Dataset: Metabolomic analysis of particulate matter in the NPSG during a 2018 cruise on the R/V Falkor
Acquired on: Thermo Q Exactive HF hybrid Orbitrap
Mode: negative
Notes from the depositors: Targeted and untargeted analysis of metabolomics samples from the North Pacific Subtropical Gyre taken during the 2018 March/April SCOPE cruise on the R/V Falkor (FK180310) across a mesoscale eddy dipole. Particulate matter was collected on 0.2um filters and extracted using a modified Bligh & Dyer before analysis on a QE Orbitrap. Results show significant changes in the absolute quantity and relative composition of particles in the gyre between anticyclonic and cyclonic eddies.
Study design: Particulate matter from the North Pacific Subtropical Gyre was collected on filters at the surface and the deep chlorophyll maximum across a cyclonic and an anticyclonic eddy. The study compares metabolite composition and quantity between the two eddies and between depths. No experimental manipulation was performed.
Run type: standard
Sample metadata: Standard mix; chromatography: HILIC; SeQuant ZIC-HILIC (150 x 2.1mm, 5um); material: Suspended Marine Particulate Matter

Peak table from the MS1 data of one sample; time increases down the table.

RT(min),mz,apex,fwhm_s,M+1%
18.62,143.070,1.1e5,11,-
18.62,147.030,1.1e5,6,-
18.62,158.072,1.1e5,5,-
18.64,118.040,7.5e5,5,-
18.64,130.040,6.4e5,6,-
18.64,150.066,6.4e5,5,-
18.64,107.024,6.0e5,7,-
18.64,133.051,5.5e5,6,-
18.64,175.062,5.1e5,6,-
18.64,171.067,5.0e5,6,-
18.64,149.046,4.7e5,5,-
18.64,90.009,4.7e5,6,-
18.64,138.066,4.2e5,5,-
18.64,162.067,4.0e5,6,-
18.64,147.067,3.8e5,12,-
18.64,186.078,3.8e5,5,-
18.64,202.073,3.7e5,6,-
18.64,187.062,3.5e5,6,-
18.64,189.078,3.3e5,6,-
18.64,161.046,3.1e5,5,-
18.64,146.071,2.9e5,6,-
18.64,173.046,2.9e5,5,-
18.64,216.089,2.8e5,6,-
18.64,172.062,2.8e5,23,-
18.64,133.040,2.7e5,10,-
18.64,139.050,2.4e5,26,-
18.64,201.078,2.4e5,5,-
18.64,205.073,2.3e5,5,-
18.64,191.057,2.1e5,7,-
18.64,193.073,1.9e5,5,-
18.64,232.084,1.7e5,7,-
18.64,188.057,1.7e5,24,-
18.64,156.056,1.2e5,11,-
18.64,112.039,1.2e5,27,-
18.64,158.035,1.1e5,5,-
18.64,173.977,1.1e5,5,-
18.65,60.979,2.0e5,13,-
18.65,184.062,1.6e5,35,-
18.65,182.056,1.0e5,8,-
18.65,72.992,9.5e4,13,-
18.65,207.088,9.0e4,12,-
18.67,61.027,2.7e5,12,-
18.67,85.028,1.3e5,8,-
18.68,61.017,6.1e5,7,-
18.68,116.933,1.1e5,38,-
18.68,139.937,9.7e4,11,-
18.70,60.870,4.8e5,16,-
18.70,158.008,1.1e5,15,-
18.71,227.271,2.0e5,39,-
18.71,89.023,1.1e5,20,-
18.73,311.399,1.2e5,6,-
18.73,149.962,8.5e4,9,-
18.76,94.004,1.3e5,10,-
18.77,114.935,2.4e5,128,-
18.77,213.073,1.5e5,6,-
18.77,198.956,1.1e5,18,-
18.77,64.000,1.1e5,8,-
18.79,60.983,7.0e5,7,-
18.79,60.974,1.4e5,37,-
18.79,176.046,1.3e5,7,-
18.79,85.028,1.2e5,6,-
18.80,193.073,1.2e5,10,-
18.80,174.940,8.7e4,6,-
18.82,127.039,1.2e5,14,-
18.83,191.057,2.0e5,9,-
18.83,72.992,1.6e5,5,-
18.83,89.013,1.5e5,10,-
18.83,119.060,1.4e5,8,-
18.83,179.057,1.2e5,8,-
18.83,174.078,1.1e5,8,-
18.83,183.067,9.8e4,8,-
18.85,227.268,1.8e5,23,-
18.85,76.969,1.2e5,5,-
18.85,141.000,7.9e4,7,-
18.87,108.039,8.7e4,9,-
18.90,140.965,4.4e5,83,-
18.90,171.138,1.6e5,62,-
18.90,311.897,1.2e5,10,-
18.90,166.054,1.0e5,16,-
18.93,60.967,4.6e5,8,-
18.94,61.002,4.7e5,6,-
18.94,60.967,3.4e5,9,-
18.94,143.070,1.1e5,18,-
18.94,215.093,9.1e4,9,-
18.96,146.024,1.1e5,27,-
18.97,60.974,1.8e5,6,-
18.99,60.947,2.1e5,16,-
18.99,99.044,9.7e4,7,-
19.00,110.043,2.0e5,15,-
19.00,84.019,1.8e5,3,-
19.00,164.082,1.4e5,9,-
19.00,98.035,1.3e5,12,-
19.00,104.024,9.0e4,16,-
19.02,100.039,1.1e5,10,-
19.02,258.944,9.5e4,11,-
19.02,241.084,8.1e4,11,-
19.02,158.007,7.9e4,10,-
19.03,112.039,9.8e4,9,-
19.05,60.957,3.0e5,76,-
19.05,127.039,1.1e5,19,-
19.06,339.905,1.6e5,73,-
19.06,150.959,1.3e5,18,-
19.06,162.030,1.1e5,7,-
19.08,60.016,1.2e5,7,-
19.09,135.982,1.3e5,19,-
19.11,60.967,5.0e5,11,-
19.11,60.979,1.3e5,8,-
19.12,174.067,1.8e5,14,-
19.12,157.015,1.8e5,11,-
19.12,110.024,1.6e5,10,-
19.12,203.093,1.2e5,22,-
19.12,76.987,9.9e4,7,-
19.12,101.034,9.5e4,8,-
19.12,149.994,8.2e4,7,-
19.12,141.001,7.9e4,9,-
19.14,201.078,1.8e5,26,-
19.16,61.017,6.0e5,9,-
19.16,240.935,9.5e4,9,-
19.17,60.967,5.6e5,10,-
19.17,61.003,3.6e5,8,-
19.17,151.050,1.6e5,6,-
19.17,134.071,1.3e5,10,-
19.17,220.944,1.2e5,28,-
19.17,92.032,1.1e5,12,-
19.20,143.070,9.3e4,5,-
19.22,133.040,3.0e5,7,-
19.22,61.010,1.9e5,34,-
19.22,127.050,1.8e5,22,-
19.22,120.019,1.8e5,10,-
19.22,237.089,9.0e4,9,-
19.23,227.271,1.9e5,23,-
19.23,179.057,1.5e5,22,-
19.23,164.082,1.4e5,19,-
19.23,117.003,1.1e5,9,-
19.25,138.019,1.1e5,12,-
19.25,221.944,8.0e4,9,-
19.26,171.138,1.4e5,19,-
19.28,60.870,5.2e5,14,-
19.28,94.992,1.0e5,8,-
19.28,149.962,7.7e4,8,-
19.31,107.024,6.8e5,12,-
19.31,95.024,5.7e5,11,-
19.31,86.024,5.1e5,12,-
19.31,111.055,3.9e5,14,-
19.31,166.062,3.7e5,12,-
19.31,97.040,3.7e5,17,-
19.31,140.046,2.3e5,23,-
19.31,228.089,1.8e5,16,-
19.31,84.008,1.8e5,59,-
19.31,108.056,1.7e5,38,-
19.31,60.974,1.6e5,29,-
19.31,135.019,1.5e5,16,-
19.31,94.040,1.1e5,6,-
19.31,219.088,1.0e5,12,-
19.31,72.008,8.4e4,10,-
19.32,65.997,6.0e5,6,-
19.32,105.935,1.4e5,39,-
19.34,108.019,4.6e5,6,-
19.34,94.004,2.6e5,14,-
19.34,151.051,1.7e5,8,-
19.34,214.081,1.7e5,25,-
19.34,141.030,1.2e5,9,-
19.34,147.030,1.2e5,6,-
19.35,134.981,5.4e5,6,-
19.35,125.035,4.2e5,16,-
19.35,139.937,1.3e5,37,-
19.38,61.017,6.3e5,7,-
19.38,60.967,5.5e5,5,-
19.38,61.027,2.9e5,37,-
19.38,61.009,1.7e5,17,-
19.38,200.057,1.1e5,8,-
19.40,133.051,6.3e5,16,-
19.40,90.009,5.7e5,4,-
19.40,175.062,4.7e5,16,-
19.40,119.024,4.3e5,4,-
19.40,116.024,3.5e5,4,-
19.40,146.035,3.2e5,5,-
19.40,202.073,2.9e5,11,-
19.40,69.008,2.3e5,29,-
19.40,135.030,2.3e5,20,-
19.40,188.057,2.1e5,11,-
19.40,201.078,2.0e5,8,-
19.40,89.013,1.8e5,13,-
19.40,156.056,1.8e5,10,-
19.40,119.060,1.6e5,17,-
19.40,154.061,1.5e5,13,-
19.40,191.093,1.4e5,12,-
19.40,100.039,1.3e5,25,-
19.40,135.982,1.1e5,21,-
19.40,203.057,1.1e5,15,-
19.40,146.054,1.1e5,9,-
19.40,158.008,1.1e5,8,-
19.40,215.093,1.0e5,9,-
19.40,257.922,1.0e5,5,-
19.43,143.070,1.4e5,32,-
19.43,204.089,1.3e5,4,-
19.43,220.944,1.2e5,21,-
19.45,322.919,1.0e5,10,-
19.45,105.959,9.0e4,7,-
19.48,288.958,1.0e5,7,-
